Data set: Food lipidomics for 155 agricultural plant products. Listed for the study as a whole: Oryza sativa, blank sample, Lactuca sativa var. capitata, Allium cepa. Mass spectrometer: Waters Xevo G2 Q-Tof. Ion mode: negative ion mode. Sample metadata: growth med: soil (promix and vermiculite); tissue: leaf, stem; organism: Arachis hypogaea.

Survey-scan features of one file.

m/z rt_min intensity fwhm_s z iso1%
121.0389 2.96 3.1e2 4 - -
838.5434 2.96 2.2e2 3 - -
806.5151 2.96 9.0e2 4 - -
221.8438 2.96 6.8e2 3 - -
662.4406 2.96 5.7e2 3 - -
320.7166 2.96 4.4e2 4 - -
874.5493 2.96 3.6e2 2 - -
865.5333 2.96 2.1e2 2 - -
869.5124 2.97 6.2e2 3 1 35
904.4865 2.97 4.8e2 2 - -
850.5045 2.97 8.6e2 4 - -
823.4788 2.97 8.0e2 5 - -
842.4839 2.97 7.8e2 3 - -
947.4934 2.97 3.8e2 3 - -
838.5203 2.97 3.4e2 2 - -
888.4953 2.97 3.3e2 2 - -
849.5365 2.97 2.7e2 2 - -
142.8843 2.97 2.0e2 3 - -
834.5115 2.98 6.6e2 4 - -
822.5547 2.98 2.2e2 2 - -
225.8012 2.99 2.5e2 3 - -
875.5264 2.99 2.4e2 3 - -
157.0516 2.99 2.2e2 1 - -
669.4471 2.99 2.0e2 5 - -
950.4982 2.99 8.6e2 2 - -
831.4876 2.99 8.5e2 2 - -
829.5251 2.99 2.5e2 3 - -
101.9330 2.99 3.2e2 4 - -
845.5169 2.99 2.4e2 2 - -
775.4893 3.00 2.0e2 1 - -
134.8941 3.00 2.4e2 2 - -
191.0167 3.01 3.8e2 4 - -
121.0442 3.01 2.2e2 2 - -
858.5524 3.01 3.8e2 4 - -
800.5172 3.01 2.7e2 2 - -
257.8194 3.02 4.9e2 3 - -
852.5274 3.02 4.3e2 2 - -
697.4706 3.02 2.2e2 2 - -
180.8401 3.02 8.8e2 4 - -
255.8217 3.02 5.9e2 1 - -
299.2043 3.02 2.4e2 3 - -
605.4103 3.03 3.6e2 3 - -
823.4980 3.03 3.1e2 2 - -
693.4427 3.03 6.7e2 2 - -
221.8407 3.04 8.8e2 1 - -
832.5230 3.04 3.2e2 2 - -
947.6095 3.04 3.4e2 4 - -
759.4727 3.04 2.2e2 3 - -
833.5292 3.04 7.7e2 4 - -
848.5218 3.04 3.9e2 2 - -
946.5879 3.05 5.0e2 3 - -
136.0473 3.05 2.2e2 2 - -
297.8682 3.05 2.0e2 2 - -
107.0246 3.06 2.5e2 12 - -
946.6023 3.06 8.1e2 4 - -
109.0387 3.06 7.4e2 3 - -
142.8785 3.06 2.8e2 1 - -
931.6040 3.06 2.3e2 2 - -
416.3501 3.06 2.1e2 3 - -
116.9304 3.07 2.7e2 1 - -
697.4810 3.07 6.9e2 2 - -
759.4856 3.07 2.9e2 3 - -
121.0404 3.07 2.6e2 2 - -
991.5666 3.07 3.6e2 3 - -
1008.5891 3.07 3.4e2 3 - -
861.5689 3.07 2.5e2 2 - -
967.5624 3.07 2.1e2 4 - -
956.5292 3.08 4.5e2 2 - -
162.8396 3.08 3.8e2 2 - -
965.5604 3.08 3.6e2 3 - -
823.4736 3.08 3.1e2 2 - -
973.5761 3.08 2.5e2 3 - -
945.5760 3.08 8.0e2 2 - -
123.0520 3.08 4.6e2 2 - -
397.3314 3.08 4.1e2 1 - -
225.8030 3.08 3.1e2 2 - -
824.5454 3.09 4.0e2 2 - -
966.5510 3.09 2.3e2 3 - -
144.8814 3.09 7.5e2 1 - -
695.4692 3.09 5.7e2 2 - -
976.5920 3.09 4.2e2 3 - -
992.5738 3.09 4.2e2 1 - -
142.8834 3.10 2.6e2 2 - -
673.4758 3.10 2.1e2 2 - -
929.5709 3.10 4.9e2 2 1 64
669.4521 3.10 2.8e2 4 - -
148.0545 3.10 2.4e2 2 - -
259.8218 3.11 3.8e2 2 - -
199.8047 3.11 7.8e2 3 - -
946.5785 3.11 5.6e2 2 - -
696.4715 3.11 3.8e2 3 - -
416.3439 3.11 3.4e2 3 - -
850.5119 3.11 3.3e2 2 - -
191.0194 3.12 2.6e2 6 - -
320.7191 3.12 2.5e2 8 - -
844.5664 3.12 2.5e2 3 - -
320.7143 3.12 2.9e2 3 - -
974.5847 3.12 2.1e2 5 - -
255.8226 3.12 5.4e2 6 - -
956.5174 3.12 4.1e2 1 - -
832.5327 3.12 3.7e2 2 - -
840.5296 3.12 2.2e2 4 1 60
371.3198 3.13 4.9e2 2 - -
144.9193 3.13 4.4e2 2 - -
807.5108 3.13 3.2e2 2 - -
263.8918 3.13 2.4e2 7 - -
817.5568 3.13 5.8e2 3 - -
853.5250 3.14 5.8e2 2 - -
816.5388 3.14 5.6e2 7 - -
829.5132 3.14 2.2e2 2 - -
671.4679 3.14 7.1e2 10 - -
805.5397 3.14 3.6e2 2 - -
144.8773 3.14 3.5e2 5 - -
736.4588 3.14 3.3e2 1 - -
593.4083 3.14 2.8e2 3 - -
160.8432 3.14 2.7e2 3 - -
201.8034 3.14 2.6e2 2 - -
949.5152 3.15 5.4e2 1 - -
852.5154 3.15 5.4e2 3 - -
811.4798 3.15 4.1e2 2 - -
827.4971 3.15 6.1e2 2 - -
610.3966 3.15 5.0e2 3 - -
102.9330 3.15 2.5e2 4 - -
673.4855 3.15 2.4e2 2 - -
876.5759 3.15 4.7e2 2 - -
142.8848 3.15 3.0e2 2 - -
609.3833 3.16 9.2e2 2 - -
735.4757 3.16 9.0e2 2 - -
221.8409 3.16 8.7e2 6 - -
825.5024 3.16 5.4e2 3 - -
790.5086 3.16 6.7e2 3 - -
611.4046 3.16 3.9e2 2 - -
121.0408 3.16 3.8e2 1 - -
322.7220 3.16 3.7e2 2 - -
824.5517 3.16 2.5e2 1 - -
609.3961 3.17 9.4e2 3 - -
695.4797 3.17 6.6e2 6 - -
611.3929 3.17 3.7e2 2 - -
101.9350 3.18 8.0e2 2 - -
823.5316 3.18 3.2e2 4 - -
257.8171 3.18 4.4e2 7 - -
200.8596 3.18 2.2e2 4 - -
923.4699 3.19 3.1e2 6 - -
144.9241 3.19 2.6e2 8 - -
938.4167 3.20 4.5e2 3 - -
897.4465 3.20 2.1e2 2 - -
940.4053 3.20 2.0e2 4 - -
937.4247 3.21 8.4e2 4 - -
159.9727 3.21 5.1e2 4 - -
939.4202 3.21 5.0e2 4 - -
160.8398 3.21 2.3e2 5 - -
130.0412 3.21 2.1e2 3 - -
817.5382 3.22 2.2e2 6 - -
799.4730 3.23 8.5e2 6 1 26
327.2968 3.23 2.7e2 4 - -
922.4689 3.23 2.5e2 3 - -
142.8848 3.25 4.3e2 3 - -
415.3472 3.25 3.5e2 9 - -
802.5292 3.27 4.9e2 3 - -
320.7130 3.27 4.8e2 2 - -
774.5279 3.27 4.4e2 6 - -
975.5755 3.27 3.5e2 6 - -
815.4798 3.29 8.6e2 2 - -
734.2582 3.29 3.5e2 4 - -
867.5326 3.29 2.4e2 7 - -
299.1972 3.30 5.0e2 4 - -
736.2510 3.30 3.1e2 4 - -
106.0413 3.30 3.0e2 6 - -
123.0557 3.30 2.2e2 8 - -
107.0258 3.30 2.1e2 6 - -
180.8387 3.30 8.5e2 17 - -
636.4199 3.30 6.4e2 4 - -
672.4690 3.30 3.4e2 14 - -
116.9252 3.32 3.2e2 4 - -
730.4941 3.32 2.8e2 5 - -
665.4239 3.32 2.5e2 6 - -
671.4519 3.33 4.9e2 4 - -
101.9333 3.33 4.7e2 4 - -
979.5525 3.33 2.2e2 4 - -
817.5488 3.35 2.3e2 4 - -
219.8475 3.35 6.3e2 4 - -
825.5550 3.35 5.6e2 5 - -
134.0338 3.35 5.0e2 4 - -
824.5403 3.36 9.1e2 9 - -
195.8119 3.36 7.1e2 5 - -
803.4923 3.36 5.2e2 21 1 67
669.4556 3.36 4.4e2 9 - -
320.7206 3.36 4.4e2 22 - -
908.4917 3.36 4.0e2 5 - -
771.5231 3.38 3.7e2 7 - -
159.9760 3.38 2.6e2 7 - -
969.5718 3.39 7.7e2 4 - -
199.7941 3.39 4.8e2 4 - -
921.5677 3.39 4.0e2 6 - -
142.8860 3.39 3.8e2 5 - -
953.5093 3.41 7.7e2 4 - -
116.0223 3.41 2.8e2 8 - -
956.5526 3.44 5.7e2 6 - -
221.8410 3.44 4.6e2 9 - -
195.8087 3.44 4.2e2 3 - -
712.5034 3.45 2.9e2 6 - -
829.4956 3.46 2.7e2 10 - -
299.2044 3.46 2.5e2 8 - -
707.4509 3.46 2.5e2 10 - -
109.0380 3.47 7.8e2 12 - -
413.3642 3.47 7.6e2 3 - -
322.7153 3.47 2.8e2 11 - -
787.5042 3.52 5.3e2 9 - -
1019.6066 3.52 4.7e2 9 - -
142.8828 3.52 4.6e2 17 - -
1049.5693 3.56 4.8e2 12 - -
862.5769 3.59 5.0e2 15 - -
948.5484 3.62 7.1e2 9 - -
737.5070 3.62 3.9e2 14 - -
1489.9918 3.65 7.1e2 7 - -
772.5108 3.65 4.1e2 14 - -
696.4575 3.65 3.3e2 18 - -
669.4531 3.67 6.0e2 9 - -
799.5447 3.73 2.7e2 17 - -
861.5310 3.83 7.1e2 12 - -
749.5170 3.89 4.8e2 8 - -
1505.0663 4.00 4.1e2 10 - -
891.3946 4.03 5.6e2 10 - -
691.4416 4.03 3.2e2 26 - -
917.6146 4.07 8.7e2 12 - -
123.0585 4.07 2.2e2 12 - -
695.4587 4.10 8.2e2 12 - -
999.6406 4.10 3.2e2 14 - -
107.0260 4.10 2.2e2 16 - -
817.5389 4.10 2.0e2 12 - -
873.5655 4.14 7.2e2 12 - -
726.5162 4.14 2.2e2 10 - -
773.5403 4.16 9.4e2 12 1 65
142.8807 4.17 2.7e2 18 - -
806.5636 4.20 4.3e2 10 - -
1441.0392 4.20 3.5e2 10 - -
1526.0849 4.23 6.3e2 11 - -
1004.6242 4.23 6.0e2 10 - -
109.0406 4.23 4.3e2 19 - -
1498.0782 4.27 9.4e2 9 - -
819.5688 4.27 2.6e2 9 - -
984.5056 4.30 7.3e2 7 - -
1507.0947 4.32 7.9e2 9 - -
850.5751 4.32 7.8e2 9 - -
693.4493 4.32 4.6e2 25 - -
1586.1353 4.35 6.8e2 6 1 89
842.5907 4.35 5.7e2 10 - -
299.2067 4.35 5.0e2 11 - -
1499.0724 4.35 4.1e2 12 - -
670.4451 4.35 3.0e2 9 - -
191.0175 4.35 2.2e2 9 - -
792.5332 4.38 9.1e2 9 - -
838.5750 4.40 8.8e2 8 - -
158.9763 4.40 8.1e2 13 - -
100.9349 4.40 7.8e2 11 - -
696.4726 4.40 7.8e2 14 - -
846.5828 4.40 2.2e2 9 - -
182.8387 4.42 2.0e2 11 - -
1103.6176 4.45 5.0e2 8 - -
322.7135 4.45 2.3e2 12 - -
1019.5187 4.47 6.4e2 11 - -
1578.9798 4.47 5.4e2 7 - -
1071.5429 4.47 4.1e2 8 - -
718.5340 4.47 3.1e2 8 - -
1059.5719 4.50 8.4e2 7 - -
999.5313 4.50 7.9e2 11 - -
693.4589 4.50 5.9e2 10 - -
1028.5445 4.50 5.5e2 11 - -
1010.5408 4.50 5.4e2 11 - -
1040.5357 4.50 4.0e2 7 - -
697.4730 4.54 4.9e2 14 - -
760.5954 4.54 3.2e2 8 - -
1025.5452 4.56 4.3e2 10 - -
123.0527 4.56 4.3e2 9 - -
807.5702 4.56 4.2e2 7 - -
142.8850 4.56 3.1e2 24 - -
1031.5435 4.56 3.0e2 9 - -
1074.5490 4.56 2.5e2 13 - -
998.5642 4.59 2.7e2 9 - -
845.6086 4.61 4.9e2 4 - -
955.6252 4.61 3.8e2 5 - -
1007.6230 4.61 3.3e2 7 - -
765.5405 4.61 2.7e2 7 - -
772.5667 4.63 3.0e2 11 - -
699.4902 4.64 6.2e2 7 - -
882.5544 4.64 3.5e2 7 - -
1590.1632 4.64 3.4e2 9 - -
768.5533 4.66 7.5e2 15 - -
857.6147 4.66 6.6e2 4 - -
900.5912 4.66 2.4e2 10 - -
934.5050 4.67 7.5e2 5 - -
898.5750 4.69 7.7e2 8 1 44
715.5157 4.69 5.8e2 7 - -
819.5774 4.69 5.7e2 13 - -
792.5469 4.69 5.1e2 7 - -
673.4747 4.69 4.1e2 12 - -
669.4469 4.70 8.8e2 10 - -
819.5470 4.70 6.8e2 5 - -
945.5637 4.70 4.0e2 9 - -
869.6176 4.70 3.2e2 10 - -
1029.5404 4.71 6.9e2 6 - -
777.5809 4.71 6.6e2 4 - -
1028.5266 4.71 3.5e2 8 - -
824.5587 4.71 2.6e2 6 - -
197.8103 4.73 4.6e2 11 - -
1027.5803 4.73 3.5e2 10 - -
1127.5149 4.73 2.2e2 4 - -
1017.5367 4.75 9.5e2 7 - -
976.5320 4.75 3.9e2 6 1 63
967.5262 4.76 8.6e2 7 - -
1001.5446 4.76 7.3e2 11 - -
1027.5511 4.76 6.3e2 10 - -
823.5660 4.76 3.9e2 11 - -
994.5190 4.78 7.9e2 9 - -
743.5549 4.78 2.8e2 8 - -
880.6431 4.82 6.9e2 7 - -
929.6495 4.85 8.0e2 8 - -
817.5659 4.85 5.8e2 8 - -
903.6527 4.85 5.3e2 7 - -
913.6085 4.88 8.2e2 9 - -
806.5916 4.89 6.4e2 6 - -
826.5552 4.89 5.3e2 8 - -
829.5667 4.90 6.8e2 4 - -
927.6322 4.90 3.4e2 5 - -
698.4818 4.91 7.9e2 3 - -
1404.9403 4.91 5.1e2 3 - -
1406.9506 4.91 5.1e2 4 - -
981.5131 4.91 2.8e2 21 - -
792.5353 4.91 2.7e2 8 - -
939.5127 4.92 5.8e2 7 - -
1051.4932 4.92 5.0e2 4 - -
989.4972 4.92 4.9e2 5 - -
458.4397 4.92 3.7e2 5 - -
928.4908 4.92 2.8e2 5 - -
815.5730 4.92 2.6e2 5 - -
381.3765 4.94 7.3e2 3 - -
925.4909 4.94 6.8e2 4 - -
974.5347 4.94 6.1e2 5 - -
789.6229 4.95 9.5e2 4 - -
912.6628 4.95 2.7e2 4 - -
927.4844 4.95 2.4e2 5 - -
849.5820 4.97 8.2e2 4 - -
817.6739 4.97 7.5e2 2 - -
987.4913 4.97 5.8e2 5 1 55
714.5108 4.97 4.9e2 5 - -
219.8452 4.97 3.2e2 7 - -
797.6239 4.97 7.7e2 4 - -
777.6281 4.97 6.0e2 2 - -
767.5713 4.98 3.0e2 3 - -
998.6935 4.98 3.0e2 2 - -
887.7035 4.98 2.7e2 1 - -
887.6055 4.98 2.1e2 2 - -
999.5076 4.98 6.6e2 4 - -
800.5464 4.98 4.7e2 6 - -
852.6407 4.99 8.2e2 4 - -
1014.5181 4.99 5.0e2 4 - -
888.6258 4.99 3.1e2 2 - -
835.6042 4.99 7.5e2 1 - -
922.6829 4.99 4.7e2 3 - -
880.6566 4.99 3.8e2 2 - -
1015.5397 4.99 2.6e2 2 - -
898.6454 4.99 2.5e2 1 - -
807.5994 4.99 2.4e2 3 - -
691.4367 4.99 2.0e2 5 - -
860.6268 5.00 7.8e2 8 - -
886.6985 5.00 7.6e2 1 - -
824.5573 5.00 7.6e2 2 - -
976.6367 5.00 4.1e2 2 1 49
714.4999 5.00 3.7e2 6 - -
973.5305 5.00 3.0e2 2 - -
768.5649 5.00 2.8e2 2 - -
816.6535 5.00 6.0e2 2 1 24
863.6714 5.00 5.5e2 7 - -
694.4560 5.00 3.9e2 3 - -
121.0393 5.00 2.3e2 3 - -
996.7045 5.00 6.8e2 3 1 45
856.5861 5.00 5.0e2 5 - -
515.4256 5.00 4.4e2 4 - -
1022.5437 5.00 2.3e2 1 1 97
735.4708 5.00 2.1e2 5 - -
951.5080 5.01 8.8e2 3 - -
673.4761 5.01 6.7e2 9 - -
932.7116 5.01 5.6e2 4 - -
805.5763 5.01 3.6e2 2 - -
846.5967 5.01 3.6e2 2 - -
299.2017 5.01 5.9e2 6 - -
932.6911 5.01 5.8e2 4 1 51
893.6554 5.01 5.6e2 2 - -
1067.5483 5.01 3.6e2 1 - -
758.4531 5.01 3.4e2 3 - -
943.4951 5.01 2.4e2 2 - -
995.5409 5.01 2.4e2 3 - -
1068.5342 5.02 5.5e2 4 - -
1011.5804 5.02 3.2e2 5 - -
782.5629 5.02 2.9e2 2 - -
912.6973 5.02 2.3e2 5 - -
1013.5749 5.02 2.2e2 3 - -
803.5796 5.03 9.2e2 6 1 65
1009.5283 5.03 3.1e2 5 - -
972.5276 5.04 6.9e2 4 - -
